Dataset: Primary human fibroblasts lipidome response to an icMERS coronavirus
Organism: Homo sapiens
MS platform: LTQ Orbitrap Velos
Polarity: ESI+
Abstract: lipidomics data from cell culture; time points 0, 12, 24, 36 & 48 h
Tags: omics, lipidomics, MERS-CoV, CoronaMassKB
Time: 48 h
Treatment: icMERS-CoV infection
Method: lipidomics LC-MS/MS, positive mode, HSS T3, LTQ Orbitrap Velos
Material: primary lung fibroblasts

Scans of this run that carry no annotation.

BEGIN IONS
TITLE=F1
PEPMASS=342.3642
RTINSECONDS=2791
92.0632 18
97.0940 25
102.0777 25
116.0941 68
121.1293 31
122.1314 30
149.0934 43
215.1584 23
224.1843 21
228.2611 48
233.2794 53
258.2503 34
290.3549 60
310.3393 29
322.3169 71
323.8421 60
325.3284 100
327.3260 20
END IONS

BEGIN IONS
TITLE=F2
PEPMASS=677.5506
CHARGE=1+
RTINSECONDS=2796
125.0002 3
184.0739 100
185.0775 27
186.0783 12
END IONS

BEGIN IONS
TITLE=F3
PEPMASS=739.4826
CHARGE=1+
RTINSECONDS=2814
247.2168 4
401.3243 5
444.3388 4
453.4548 4
475.3824 6
503.3928 15
524.6338 4
552.6370 3
560.4861 3
598.5450 9
603.6865 13
615.6813 6
658.3878 3
676.9021 3
680.4880 100
681.7464 4
694.5230 9
721.7987 6
END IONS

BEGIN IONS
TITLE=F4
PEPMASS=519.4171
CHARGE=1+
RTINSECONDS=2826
151.0588 5
165.2160 5
196.1581 5
231.2668 5
298.8741 9
311.3367 4
393.2097 6
459.4264 10
461.4889 8
463.3706 9
473.6552 5
474.5453 8
483.1342 12
500.8444 4
501.5680 100
502.4993 13
510.9643 5
513.5499 11
END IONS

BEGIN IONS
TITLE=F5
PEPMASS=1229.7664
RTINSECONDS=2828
574.1811 15
664.5925 21
811.4948 5
846.5726 8
881.4903 5
893.5990 8
938.8113 100
972.6590 5
1008.7269 5
1067.5078 6
1144.9312 18
1170.0448 11
1211.8481 56
END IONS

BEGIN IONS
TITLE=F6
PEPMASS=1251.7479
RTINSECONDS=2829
730.4615 5
884.7672 30
885.7874 100
886.7740 42
1046.8345 12
1047.8512 68
1048.8323 35
END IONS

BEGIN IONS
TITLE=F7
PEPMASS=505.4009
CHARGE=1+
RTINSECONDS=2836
140.1172 7
256.2051 6
361.3435 6
389.4637 13
404.2358 6
407.4290 24
431.4180 15
434.4628 9
435.4993 8
441.3736 6
447.4424 11
449.3849 11
452.7820 7
460.4390 31
461.3971 9
487.5927 100
488.7320 15
496.9585 7
END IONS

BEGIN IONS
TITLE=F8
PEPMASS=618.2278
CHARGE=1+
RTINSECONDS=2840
277.2639 12
305.9323 10
460.8476 8
543.7210 13
544.6474 9
545.6696 9
554.7886 9
557.5931 18
559.6235 19
560.5203 12
568.7142 22
573.2925 28
574.7388 10
583.5485 10
589.8036 9
599.6603 100
600.8131 85
601.6473 32
END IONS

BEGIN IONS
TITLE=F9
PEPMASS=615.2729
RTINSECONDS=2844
239.2276 24
240.2760 5
241.2058 8
340.0734 7
341.1101 2
342.0951 15
595.7874 2
596.8538 4
598.1805 100
END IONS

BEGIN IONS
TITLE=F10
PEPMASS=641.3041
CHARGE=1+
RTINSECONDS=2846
255.2296 8
341.3395 13
353.3353 10
354.3176 9
355.3804 21
494.2616 6
495.6004 26
500.5398 22
516.4902 6
517.4267 100
563.8037 5
581.4618 5
583.5330 16
585.5248 27
596.5290 10
623.5972 28
624.6507 18
632.5044 5
END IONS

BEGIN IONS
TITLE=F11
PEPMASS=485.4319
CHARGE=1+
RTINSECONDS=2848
112.8683 8
136.1578 10
189.9644 7
268.9707 8
287.7030 8
329.1733 20
344.1919 27
365.2774 8
373.1927 30
408.7859 8
429.2560 100
466.5005 11
469.9767 8
485.4324 21
END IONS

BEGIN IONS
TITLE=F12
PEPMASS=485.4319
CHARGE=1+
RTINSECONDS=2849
177.1786 7
201.2216 11
293.1988 8
353.4039 6
359.3350 8
411.3692 7
421.8677 10
425.5063 9
427.4937 27
429.4261 100
430.4460 21
431.3605 6
440.3701 12
443.3731 13
449.5043 9
457.4876 10
468.4485 39
476.5810 16
END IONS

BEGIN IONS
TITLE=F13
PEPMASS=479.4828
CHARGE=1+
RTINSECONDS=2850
109.0544 66
111.0806 48
123.0980 63
125.1264 76
137.0875 43
139.0328 49
140.0582 55
151.1102 90
165.0699 52
179.2059 35
191.1372 34
193.2111 100
207.2307 31
233.2316 27
277.3199 31
421.4732 21
434.4884 76
462.4785 49
END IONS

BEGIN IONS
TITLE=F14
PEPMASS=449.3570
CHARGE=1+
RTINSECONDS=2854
86.0843 10
99.0304 18
100.1079 8
141.0959 64
142.0883 57
143.0732 13
148.9365 16
149.9577 11
151.0837 5
288.2571 5
289.2050 35
290.1750 100
291.1606 94
307.2676 8
308.1889 18
309.1919 20
391.3824 5
430.1627 24
END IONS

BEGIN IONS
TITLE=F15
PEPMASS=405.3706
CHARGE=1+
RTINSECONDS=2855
251.2098 3
293.2718 100
294.2531 11
387.4479 21
END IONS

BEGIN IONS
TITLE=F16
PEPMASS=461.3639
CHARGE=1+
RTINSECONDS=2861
83.0715 12
85.0644 48
97.0739 4
99.0555 56
113.1055 4
141.0741 98
148.9809 11
155.0809 58
166.9565 6
287.7679 5
289.1386 100
303.1502 74
307.2423 72
321.2560 63
443.4685 2
END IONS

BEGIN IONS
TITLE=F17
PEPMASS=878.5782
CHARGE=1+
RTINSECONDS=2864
184.0629 34
309.2805 28
447.9016 28
597.3340 46
612.5293 34
617.6579 31
626.6043 59
719.6876 26
734.8533 43
736.6272 34
764.6624 27
791.7297 83
792.5333 52
820.6783 95
834.9010 41
835.8560 38
860.8041 100
861.7019 62
END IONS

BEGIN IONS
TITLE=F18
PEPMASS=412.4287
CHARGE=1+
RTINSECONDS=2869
171.0056 7
189.0163 21
301.1418 100
352.3326 2
356.3887 2
393.4281 2
394.4080 4
END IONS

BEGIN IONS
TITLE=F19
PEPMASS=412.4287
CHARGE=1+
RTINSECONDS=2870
109.0340 3
123.0559 5
171.1319 8
206.7587 4
222.2302 4
224.1247 3
227.2503 4
231.2087 6
250.0411 3
290.2225 3
301.1962 100
315.2488 4
354.4193 6
376.3839 3
378.3477 4
394.3570 87
395.4780 86
404.3833 3
END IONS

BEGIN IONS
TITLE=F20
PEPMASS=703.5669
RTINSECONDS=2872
184.0389 100
185.0239 25
186.0108 10
685.6956 13
END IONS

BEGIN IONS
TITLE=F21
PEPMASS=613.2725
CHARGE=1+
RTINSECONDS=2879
215.1860 3
239.1239 53
327.3156 13
339.9771 24
395.4283 2
406.3736 4
427.3752 2
452.5204 2
469.4426 2
482.6836 3
550.9391 2
554.5820 5
555.4626 5
557.5101 4
582.4621 3
594.8071 19
595.7347 50
596.3990 100
END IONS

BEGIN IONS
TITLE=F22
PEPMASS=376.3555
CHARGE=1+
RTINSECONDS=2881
109.0418 9
115.0598 7
121.0627 7
139.1028 7
160.0403 8
208.1484 12
246.2435 10
259.3268 13
294.0883 20
302.2247 16
304.1901 6
312.3198 8
313.2781 30
317.2296 24
331.2977 8
341.3263 36
358.3562 100
360.8123 26
END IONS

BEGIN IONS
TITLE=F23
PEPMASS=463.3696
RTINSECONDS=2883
99.0684 24
100.1380 18
141.0179 33
142.0644 25
155.0691 27
156.0912 21
289.2060 17
290.1432 28
291.1236 35
303.1601 15
304.2077 23
305.2555 42
308.2124 15
309.2587 21
322.2551 13
323.3091 15
351.2923 100
446.3312 17
END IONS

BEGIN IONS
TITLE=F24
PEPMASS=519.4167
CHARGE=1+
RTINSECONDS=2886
163.0429 3
177.1733 2
233.2772 3
235.1258 3
271.0959 5
307.2410 2
381.2971 3
421.3187 3
445.4559 4
448.7855 2
461.3641 14
462.1649 4
463.4317 6
469.5485 3
473.4692 6
491.4781 3
501.4341 100
502.5245 10
END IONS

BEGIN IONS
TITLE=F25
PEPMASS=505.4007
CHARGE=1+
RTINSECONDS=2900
221.1835 5
281.2408 4
293.2789 5
351.3964 5
361.2475 10
393.3875 11
417.3461 4
445.4764 19
447.5420 27
448.4060 19
449.4515 48
460.4624 10
461.5534 7
463.5037 9
486.5500 6
487.5315 100
488.5488 25
497.0773 8
END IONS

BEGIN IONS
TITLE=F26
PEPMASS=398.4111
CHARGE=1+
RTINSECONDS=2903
133.9446 48
165.9978 67
180.0753 52
224.2643 61
247.1898 52
360.0527 54
368.3914 96
380.3854 100
380.7932 55
END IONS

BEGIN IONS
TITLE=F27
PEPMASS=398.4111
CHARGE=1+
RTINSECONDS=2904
95.0726 5
199.1237 21
200.0262 5
205.1544 6
227.2500 7
268.2955 9
269.1365 6
286.2617 7
299.1302 88
299.9083 8
301.3378 8
338.3838 12
339.3275 9
340.3665 11
341.1247 5
356.3193 5
380.4330 100
381.3683 39
END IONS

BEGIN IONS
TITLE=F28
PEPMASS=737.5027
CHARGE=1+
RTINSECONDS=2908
113.0989 4
135.0154 4
152.1144 5
161.1814 4
184.0738 100
185.0779 16
259.0679 5
273.0743 6
311.1265 4
340.3196 9
465.8374 6
510.4912 6
552.5058 16
596.4764 22
639.4290 5
710.4623 4
END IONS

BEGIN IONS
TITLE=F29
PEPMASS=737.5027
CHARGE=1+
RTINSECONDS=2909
183.9127 19
185.0444 5
198.1095 3
340.3599 2
481.3678 3
551.5731 13
552.5441 100
595.8425 13
596.5378 68
625.6417 3
639.5126 8
661.5286 4
662.4839 5
677.9807 3
679.6436 14
712.2482 5
719.7112 7
720.5828 5
END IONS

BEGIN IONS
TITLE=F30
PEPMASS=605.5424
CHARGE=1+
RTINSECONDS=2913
135.0178 11
136.1180 8
149.1742 11
247.3083 18
248.2694 27
265.2526 100
266.2463 94
267.2700 43
321.3087 15
323.2748 18
493.3649 11
530.6469 19
531.6430 25
547.6408 8
548.7538 10
549.5131 12
587.6000 15
588.5404 9
END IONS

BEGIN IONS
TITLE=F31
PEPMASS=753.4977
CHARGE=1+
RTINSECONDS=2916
184.0101 100
281.0657 12
379.4250 12
393.3506 17
473.4042 13
499.5032 22
559.4382 13
570.6885 30
607.7007 13
612.6442 40
635.3211 13
677.7874 32
693.6153 53
694.6126 38
695.5902 37
706.4756 21
718.5132 15
735.6617 45
END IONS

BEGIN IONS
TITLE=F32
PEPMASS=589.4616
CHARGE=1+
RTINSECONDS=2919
163.0227 9
251.2458 9
265.2863 15
313.3150 21
327.3842 36
339.3831 20
341.4185 24
487.4675 12
529.6262 15
530.8019 10
531.5590 65
532.5365 14
533.5636 11
543.6078 9
554.0732 16
570.9459 10
571.6767 100
572.5142 10
END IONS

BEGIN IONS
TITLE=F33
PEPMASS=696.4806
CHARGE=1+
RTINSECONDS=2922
363.2755 2
420.3015 3
476.3713 5
566.5630 3
622.5722 6
640.4911 6
648.4988 100
649.1539 3
678.6111 12
679.5773 63
END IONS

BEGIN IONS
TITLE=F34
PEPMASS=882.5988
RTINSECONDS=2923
279.0092 4
287.0332 41
288.0253 6
503.5323 6
542.4020 4
553.6546 6
554.8356 5
577.6145 100
603.7051 8
604.8018 3
627.4647 5
700.7850 4
795.6973 6
818.7167 4
824.5338 5
838.2589 11
864.8954 19
873.4540 6
END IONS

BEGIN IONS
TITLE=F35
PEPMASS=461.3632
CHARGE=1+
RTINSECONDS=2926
85.0599 34
99.0564 36
113.0301 10
141.0391 69
148.9386 9
155.0738 63
289.1125 100
303.2004 73
307.1935 32
321.2097 28
443.5171 2
END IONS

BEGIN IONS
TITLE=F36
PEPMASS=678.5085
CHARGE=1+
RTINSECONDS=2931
183.9876 100
184.9898 17
567.4485 3
623.4420 18
661.6072 5
END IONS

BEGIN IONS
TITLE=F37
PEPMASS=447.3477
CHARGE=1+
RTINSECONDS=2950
85.0413 21
99.0496 16
141.0354 71
148.9437 9
289.0739 100
307.1840 33
429.5135 4
END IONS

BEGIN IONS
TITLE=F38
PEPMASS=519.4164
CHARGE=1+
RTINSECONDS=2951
123.0496 4
141.0242 4
263.3239 6
330.3470 5
356.3589 5
357.4424 18
358.3218 22
376.2664 3
393.3729 7
446.3348 3
459.5164 8
461.4349 17
484.3482 4
487.3955 4
500.7489 6
501.5887 100
502.5893 22
511.0400 5
END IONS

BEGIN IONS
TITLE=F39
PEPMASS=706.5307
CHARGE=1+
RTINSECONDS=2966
125.0000 2
184.0740 100
185.0776 23
186.0783 10
END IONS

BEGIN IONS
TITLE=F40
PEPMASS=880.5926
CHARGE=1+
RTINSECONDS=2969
107.8962 5
137.8520 5
184.0738 100
236.0221 6
257.0914 6
282.7043 6
304.6850 5
402.9999 6
441.4881 6
465.2333 9
467.6711 6
509.2063 12
520.8936 6
543.3038 6
579.1361 6
641.0429 7
793.4628 16
844.5862 6
END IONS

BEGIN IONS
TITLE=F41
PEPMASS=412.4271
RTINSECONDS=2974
95.0399 2
171.0053 2
198.2125 3
199.1631 2
300.3538 13
301.1854 29
329.3677 2
342.3268 3
354.2912 3
367.3586 5
370.4120 3
371.0594 2
376.4014 3
394.4543 100
395.4366 28
403.1425 3
END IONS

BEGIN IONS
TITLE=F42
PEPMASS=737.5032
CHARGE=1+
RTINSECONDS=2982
184.0739 30
185.0772 5
299.1439 8
317.1554 3
327.1750 15
345.1857 5
473.1759 3
552.5089 4
605.3775 4
639.4422 100
661.4378 4
END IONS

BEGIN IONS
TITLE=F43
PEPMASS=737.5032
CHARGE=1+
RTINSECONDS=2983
183.9749 4
481.1850 4
551.5999 4
552.6335 38
596.6509 3
639.4986 100
679.6201 14
719.5428 2
END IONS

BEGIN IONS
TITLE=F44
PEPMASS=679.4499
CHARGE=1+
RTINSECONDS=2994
184.0739 33
185.0777 8
186.0788 4
437.1893 6
438.1917 9
440.2077 4
452.2073 2
493.2516 21
494.2547 53
495.2657 6
496.2708 13
508.2712 3
549.3142 23
550.3177 100
552.3321 3
605.3750 4
606.3805 37
662.4429 5
END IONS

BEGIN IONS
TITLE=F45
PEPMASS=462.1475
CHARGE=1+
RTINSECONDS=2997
147.0663 5
149.0453 26
150.0439 8
167.0559 8
167.7891 2
212.7854 2
215.9666 2
224.0654 4
225.0445 6
226.0435 6
257.9966 2
284.3055 2
325.9897 6
341.0187 30
342.0190 94
359.0293 35
360.0297 100
430.0905 29
END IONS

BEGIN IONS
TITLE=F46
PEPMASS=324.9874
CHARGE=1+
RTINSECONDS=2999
125.1184 5
155.1024 7
181.1703 5
189.2060 7
195.1486 9
198.2285 6
205.1324 11
213.2097 7
227.2444 10
233.2351 6
240.2267 13
241.2462 10
250.2027 7
283.1794 15
288.3287 10
298.1090 6
307.3233 100
308.3092 10
END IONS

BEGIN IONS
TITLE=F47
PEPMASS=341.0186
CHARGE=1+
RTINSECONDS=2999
91.0574 2
324.9874 45
326.9667 2
341.0187 100
END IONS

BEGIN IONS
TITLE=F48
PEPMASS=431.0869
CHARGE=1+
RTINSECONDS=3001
341.0680 25
342.0691 53
343.0420 100
359.0201 7
360.0347 12
361.0146 27
END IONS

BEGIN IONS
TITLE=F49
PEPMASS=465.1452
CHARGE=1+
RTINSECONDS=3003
149.0453 25
150.0442 10
151.0429 9
162.1210 6
163.1918 8
167.0546 6
203.9170 6
309.7372 6
323.3867 8
327.9843 9
342.0172 18
343.0157 48
344.0171 100
360.0284 20
361.0274 56
362.0281 97
420.3701 7
432.0878 48
END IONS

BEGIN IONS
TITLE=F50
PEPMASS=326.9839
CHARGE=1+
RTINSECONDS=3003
310.9633 1
311.9604 1
326.9854 100
END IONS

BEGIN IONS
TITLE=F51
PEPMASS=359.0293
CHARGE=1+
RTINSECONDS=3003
121.1590 83
183.9385 78
255.3080 88
264.0945 80
277.6916 84
326.9752 100
END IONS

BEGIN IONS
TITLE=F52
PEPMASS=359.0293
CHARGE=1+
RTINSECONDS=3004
105.1193 29
107.0598 9
150.0735 13
189.2125 8
205.1919 8
225.9852 14
233.1661 8
235.1508 21
239.2869 22
240.2506 9
272.2360 24
286.2399 8
297.2809 6
299.2187 34
314.1031 51
317.1516 13
323.2039 23
341.3962 100
END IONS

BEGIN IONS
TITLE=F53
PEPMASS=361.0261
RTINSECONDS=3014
118.9820 36
152.1576 15
153.1688 22
165.1544 15
171.1431 32
221.0027 17
235.2518 18
259.2646 28
260.9742 27
269.2144 43
301.2813 50
303.1933 100
315.3787 32
319.2082 26
340.9424 73
342.3662 18
344.3322 22
347.3987 15
END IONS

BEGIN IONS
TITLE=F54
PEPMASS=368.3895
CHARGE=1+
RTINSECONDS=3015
132.0430 19
168.2038 24
208.2191 20
214.2736 11
251.2028 13
252.2945 17
281.1599 15
310.1560 16
311.3161 38
312.3133 100
323.2394 21
326.3648 11
332.3327 93
338.2408 22
340.2720 30
351.4101 60
353.3279 94
354.3461 23
END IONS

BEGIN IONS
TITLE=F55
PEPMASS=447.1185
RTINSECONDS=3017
147.0649 4
149.0235 21
149.0451 32
150.0438 4
151.0417 11
167.0554 6
223.0641 5
225.0451 5
227.0400 5
326.9840 6
341.0171 17
342.0186 13
343.0160 88
344.9968 2
359.0292 18
360.0295 16
361.0267 100
431.0883 9
END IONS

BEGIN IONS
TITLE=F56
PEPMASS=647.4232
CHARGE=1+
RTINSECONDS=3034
479.2357 11
535.2985 69
591.3614 100
647.4238 67
END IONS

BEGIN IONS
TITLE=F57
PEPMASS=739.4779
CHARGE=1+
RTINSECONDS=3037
184.0986 2
597.7111 8
598.5974 100
641.5367 14
647.6586 2
721.6012 2
722.4420 12
END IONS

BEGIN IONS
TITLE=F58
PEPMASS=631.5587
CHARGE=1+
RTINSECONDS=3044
145.0390 11
163.0614 21
176.1110 11
189.1715 13
267.2568 20
268.2319 17
271.1971 15
272.3113 19
289.2368 24
290.2437 28
341.3344 12
342.3243 15
345.3118 74
346.3253 100
347.2779 26
556.7264 11
557.7252 14
574.7588 12
END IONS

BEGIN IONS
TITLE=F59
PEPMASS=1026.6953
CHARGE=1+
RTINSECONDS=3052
522.6113 24
540.6550 100
702.6891 19
863.9605 4
864.7847 16
1008.9139 6
END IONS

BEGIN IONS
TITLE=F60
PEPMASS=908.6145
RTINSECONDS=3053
283.1012 28
287.0468 19
355.2316 10
431.1286 11
518.4147 13
603.7453 70
621.4768 13
629.7574 18
649.7991 100
650.7045 10
723.4437 11
726.6985 12
764.7440 10
806.8008 14
848.7311 13
850.7619 17
890.7107 32
892.7910 9
END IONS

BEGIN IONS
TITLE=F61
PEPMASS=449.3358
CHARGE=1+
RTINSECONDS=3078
85.0630 31
86.1079 13
99.0622 27
141.0943 77
142.0769 61
143.1237 17
150.0030 7
289.1733 46
290.1662 82
291.2572 100
307.2409 10
308.2654 22
309.2804 49
333.3965 7
407.4803 12
431.4231 98
432.5140 12
433.2341 21
END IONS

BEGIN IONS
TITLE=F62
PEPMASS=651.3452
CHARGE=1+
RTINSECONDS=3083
277.2594 11
295.2823 83
321.9895 47
632.4480 5
634.2388 100
END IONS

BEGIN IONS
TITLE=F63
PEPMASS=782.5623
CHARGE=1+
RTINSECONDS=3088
184.0385 100
184.9966 19
186.0011 5
262.0251 2
723.6522 12
END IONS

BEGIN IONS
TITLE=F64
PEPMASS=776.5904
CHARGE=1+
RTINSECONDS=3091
184.0003 7
577.6191 4
591.6417 100
635.6336 15
717.5853 7
718.6337 19
758.7892 2
END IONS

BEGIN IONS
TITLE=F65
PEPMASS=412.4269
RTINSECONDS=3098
93.8765 3
95.0852 5
97.8661 3
118.8590 3
171.0056 9
189.0159 14
194.8609 3
254.2330 3
300.3265 19
301.1414 100
324.3634 11
366.4101 24
370.3686 64
374.2430 4
386.1494 4
394.4048 26
395.3973 4
396.9581 3
END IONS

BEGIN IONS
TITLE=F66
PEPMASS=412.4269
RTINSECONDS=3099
111.0252 3
125.0471 4
300.3725 18
301.1620 23
338.3897 4
349.3587 3
352.4214 14
355.2424 6
356.4300 6
368.4018 3
369.6823 4
370.3939 100
377.3807 6
383.3073 6
394.3554 74
395.3618 40
403.3267 5
404.3666 11
END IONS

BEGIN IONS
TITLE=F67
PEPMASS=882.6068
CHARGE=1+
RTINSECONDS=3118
184.1008 100
198.0873 23
346.3776 15
463.1877 14
510.5963 13
519.6666 16
572.5621 20
580.6849 15
598.5894 14
600.5058 30
610.6846 22
669.7595 28
795.6819 46
806.6627 20
807.7283 34
822.6348 35
864.6822 37
865.6916 30
END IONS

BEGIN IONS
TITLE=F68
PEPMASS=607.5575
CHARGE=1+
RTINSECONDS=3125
135.0840 7
137.0644 9
151.1442 8
247.2120 23
248.2498 17
250.2935 7
265.1988 88
266.2614 100
267.2431 45
268.2550 31
269.3167 8
321.3438 10
322.3245 19
532.6927 19
533.7014 12
550.7625 9
551.4775 13
589.5147 17
END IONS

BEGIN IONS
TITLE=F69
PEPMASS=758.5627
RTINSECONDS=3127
183.9678 100
184.9710 21
185.9939 9
520.4967 2
538.4727 2
604.6374 4
682.7224 23
699.9820 3
700.6363 15
END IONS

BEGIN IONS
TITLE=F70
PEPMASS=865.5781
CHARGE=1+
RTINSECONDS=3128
184.1107 10
523.6522 9
524.6735 10
540.6035 23
541.6586 35
542.6252 76
605.5483 10
606.5917 26
611.6587 18
680.7042 13
681.7186 100
704.6660 10
726.7413 9
790.8264 15
806.6713 10
807.6562 15
808.7779 25
848.6273 29
END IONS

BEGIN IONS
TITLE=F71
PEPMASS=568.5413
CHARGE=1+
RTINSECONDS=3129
221.1839 3
271.2848 3
428.3529 4
435.4462 5
492.6732 33
505.7502 8
507.6812 3
508.4185 5
510.5252 100
513.4724 7
522.7611 9
523.6169 7
525.6456 3
531.6409 3
533.4223 4
550.0558 11
550.6935 37
551.5527 50
END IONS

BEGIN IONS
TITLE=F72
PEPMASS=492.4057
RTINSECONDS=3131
228.2138 3
236.2299 46
254.2572 4
256.2435 2
264.2665 88
282.2620 7
447.3521 11
462.5196 19
474.5297 100
END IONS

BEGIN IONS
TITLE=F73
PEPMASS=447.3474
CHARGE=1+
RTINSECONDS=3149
85.0705 22
99.0442 19
141.0281 83
148.9594 8
287.9353 3
289.1578 100
307.2001 38
429.4849 3
431.2917 3
END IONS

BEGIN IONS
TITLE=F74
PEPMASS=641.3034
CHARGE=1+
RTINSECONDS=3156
249.2229 5
267.2021 79
340.0034 33
622.3618 4
624.1983 100
END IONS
